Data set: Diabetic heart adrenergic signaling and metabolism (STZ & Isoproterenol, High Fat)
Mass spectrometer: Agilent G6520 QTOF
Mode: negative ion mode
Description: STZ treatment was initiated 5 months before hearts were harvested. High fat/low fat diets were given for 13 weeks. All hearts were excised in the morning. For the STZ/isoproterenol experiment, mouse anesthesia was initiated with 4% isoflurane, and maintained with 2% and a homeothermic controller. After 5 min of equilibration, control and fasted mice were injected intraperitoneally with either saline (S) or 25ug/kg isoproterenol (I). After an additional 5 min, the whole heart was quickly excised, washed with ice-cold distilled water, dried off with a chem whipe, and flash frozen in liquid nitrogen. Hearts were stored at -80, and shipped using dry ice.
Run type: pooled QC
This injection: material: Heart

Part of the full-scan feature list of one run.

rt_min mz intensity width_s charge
27.85 515.134 7.1e3 17 1
27.85 886.525 6.1e3 60 -
27.93 862.526 2.5e4 56 1
27.98 861.523 4.6e4 57 -
28.15 766.513 1.4e4 141 -
28.30 836.516 1.0e4 82 -
28.38 837.520 5.3e3 79 1
28.41 635.187 4.4e4 24 1
28.41 599.212 1.4e4 23 1
28.43 810.502 3.1e4 71 1
28.56 767.517 7.2e3 139 -
28.56 812.509 4.7e3 72 1
28.68 331.254 5.0e3 77 -
28.71 887.536 5.2e4 84 1
28.76 695.151 5.5e3 34 1
28.83 889.542 8.6e3 87 1
28.93 774.516 1.4e4 177 -
29.21 775.519 7.8e3 171 -
29.22 899.535 5.4e3 75 -
29.26 786.502 1.6e4 52 -
29.31 787.505 7.5e3 51 -
29.74 829.256 6.2e3 58 1
29.74 793.281 5.4e3 36 -
30.02 836.515 8.7e3 51 1
30.14 812.516 7.3e3 53 -
30.47 742.514 5.4e3 188 -
30.65 896.564 5.1e3 249 -
30.70 763.486 3.5e4 131 -
30.73 894.559 2.8e4 229 -
30.77 762.482 7.3e4 133 -
30.88 895.561 1.5e4 232 -
30.93 868.550 1.5e4 355 -
30.93 864.546 7.3e3 262 -
31.13 893.581 8.4e3 207 -
31.16 869.553 8.7e3 350 -
31.20 789.501 2.5e4 129 -
31.30 788.498 5.1e4 123 -
31.31 892.577 1.6e4 213 -
31.46 790.505 7.7e3 133 -
32.62 818.562 7.6e3 181 -
